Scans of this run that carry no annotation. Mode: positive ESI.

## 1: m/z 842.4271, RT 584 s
89.0602:8 91.0578:5 103.0757:100 104.0802:6 147.0470:9 147.1014:25 167.0554:6 225.0424:5 239.0948:11 299.0613:9

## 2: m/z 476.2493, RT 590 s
98.9857:12 155.0703:100 156.0745:6 173.0808:28 200.2371:91 201.2409:22 217.1070:20 389.1867:12 433.2067:90 434.2185:18

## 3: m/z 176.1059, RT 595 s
82.0531:25 93.0452:8 94.0530:13 95.0608:20 134.0713:51 135.0791:100 136.0859:13 153.0895:8 161.0819:7 176.1057:59

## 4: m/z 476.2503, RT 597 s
85.0770:5 111.0448:6 155.0723:77 173.0809:18 200.2371:100 201.2438:24 217.1070:18 389.1885:14 433.2066:78 434.2106:23

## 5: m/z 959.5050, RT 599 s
89.0602:12 91.0578:7 95.0163:8 103.0757:100 104.0802:5 133.0859:7 147.0470:9 147.1014:22 225.0426:7 299.0614:6

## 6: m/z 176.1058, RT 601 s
82.0531:33 93.0452:8 94.0530:14 95.0608:22 108.0685:9 134.0713:51 135.0791:100 136.0858:13 161.0819:9 176.1057:65

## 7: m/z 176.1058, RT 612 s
82.0531:29 93.0452:9 94.0530:14 95.0608:22 134.0713:56 135.0669:14 135.0791:100 136.0860:16 161.0819:8 176.1057:59

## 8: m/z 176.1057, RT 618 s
82.0531:34 93.0451:10 94.0530:15 95.0608:25 108.0685:9 134.0713:56 135.0668:13 135.0791:100 136.0860:16 176.1057:66

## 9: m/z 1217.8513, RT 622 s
89.0605:3 95.0167:3 103.0757:43 133.0861:2 147.1013:9 195.0511:1 225.0442:3 255.2332:4 269.2491:3 1217.8453:100

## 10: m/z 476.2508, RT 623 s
85.0772:3 111.0453:9 155.0723:76 156.0744:7 173.0836:14 200.2371:100 201.2403:19 217.1066:16 433.2065:57 434.2177:14

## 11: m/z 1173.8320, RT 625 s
89.0611:5 91.0588:3 95.0173:3 103.0757:47 133.0877:3 147.0489:4 147.1016:11 255.2310:6 269.2477:6 1173.8196:100

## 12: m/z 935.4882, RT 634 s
89.0601:11 91.0580:6 95.0173:5 103.0757:100 133.0862:6 147.0470:6 147.1016:17 225.0428:6 270.3201:8 299.0666:4

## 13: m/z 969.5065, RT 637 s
87.0446:5 89.0602:12 95.0163:6 103.0757:100 104.0802:6 133.0861:5 147.0473:7 147.1015:22 225.0431:5 299.0618:5

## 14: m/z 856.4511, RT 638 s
87.0453:4 89.0602:13 91.0579:6 95.0162:7 103.0757:100 104.0802:5 133.0876:6 147.0473:6 147.1014:19 225.0461:7

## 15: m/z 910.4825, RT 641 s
87.0447:5 89.0602:13 91.0581:5 95.0173:6 103.0757:100 133.0877:5 147.0471:9 147.1014:20 225.0462:6 299.0612:5

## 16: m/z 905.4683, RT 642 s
89.0602:11 91.0587:5 95.0163:7 103.0757:100 133.0874:6 147.0490:7 147.1013:20 225.0461:6 270.3193:5 309.2785:6

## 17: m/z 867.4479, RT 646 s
89.0602:11 91.0586:5 95.0173:8 103.0757:100 104.0802:6 133.0877:5 147.0489:6 147.1034:20 200.2402:8 225.0433:7

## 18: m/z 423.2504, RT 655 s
116.9734:39 173.0109:61 174.9904:63 176.9880:30 177.0054:50 189.0083:95 203.0213:41 359.2096:100 361.2116:30 377.2191:77

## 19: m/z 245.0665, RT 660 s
114.0915:57 124.0870:43 155.0701:21 157.0858:15 159.0483:13 181.0431:17 198.2214:14 208.8827:50 226.8933:100 235.8992:17

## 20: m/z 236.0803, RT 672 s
155.0701:30 163.0279:12 169.9325:12 183.9120:22 201.9224:33 203.9385:26 213.9225:100 219.9330:14 231.9330:17 236.0803:41

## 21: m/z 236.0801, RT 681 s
155.0701:17 163.0278:8 169.9328:11 183.9122:20 201.9227:26 203.9384:22 213.9225:100 219.9330:13 231.9330:19 236.0803:20

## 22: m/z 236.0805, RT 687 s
155.0723:14 169.9352:12 183.9119:18 201.9224:26 203.9383:22 213.9224:100 214.9267:7 219.9331:12 231.9331:19 236.0804:16

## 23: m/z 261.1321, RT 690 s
83.0504:14 84.9610:14 111.0443:19 114.0916:25 149.0250:14 155.0701:100 173.0809:36 237.9079:55 255.9218:13 261.1320:47

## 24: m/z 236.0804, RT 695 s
155.0702:17 169.9325:12 183.9119:21 201.9224:27 203.9382:22 213.9225:100 214.9224:8 219.9332:10 231.9327:17 236.0800:16

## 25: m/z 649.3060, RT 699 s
111.0451:13 155.0701:100 173.0697:5 173.0829:34 174.0856:6 217.1105:25

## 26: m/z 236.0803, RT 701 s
155.0704:16 163.0277:7 169.9326:14 183.9120:19 201.9225:25 203.9383:22 213.9224:100 219.9331:13 231.9330:19 236.0805:16

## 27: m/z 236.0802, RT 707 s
155.0703:18 169.9327:14 183.9120:19 201.9224:26 203.9384:23 213.9225:100 214.9266:8 219.9332:12 231.9329:18 236.0803:22

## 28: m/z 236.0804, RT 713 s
155.0701:15 163.0278:8 169.9350:12 183.9122:22 201.9224:24 203.9380:22 213.9225:100 219.9331:12 231.9331:20 236.0842:16

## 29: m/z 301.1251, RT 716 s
84.9607:4 206.8899:7 213.9093:5 224.8996:9 251.8896:23 254.8517:18 256.8549:7 301.1252:100

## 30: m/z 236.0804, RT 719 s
155.0702:15 169.9327:13 183.9121:19 201.9226:26 203.9385:24 213.9225:100 214.9261:7 219.9331:12 231.9332:17 236.0803:23

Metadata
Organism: Homo sapiens
MS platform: Q Exactive
Study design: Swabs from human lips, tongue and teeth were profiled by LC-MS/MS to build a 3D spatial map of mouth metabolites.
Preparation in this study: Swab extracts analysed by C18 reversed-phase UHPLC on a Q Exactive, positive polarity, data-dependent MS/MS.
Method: C18 RP-UHPLC, Q Exactive, positive mode
Material: mouth swab
Title: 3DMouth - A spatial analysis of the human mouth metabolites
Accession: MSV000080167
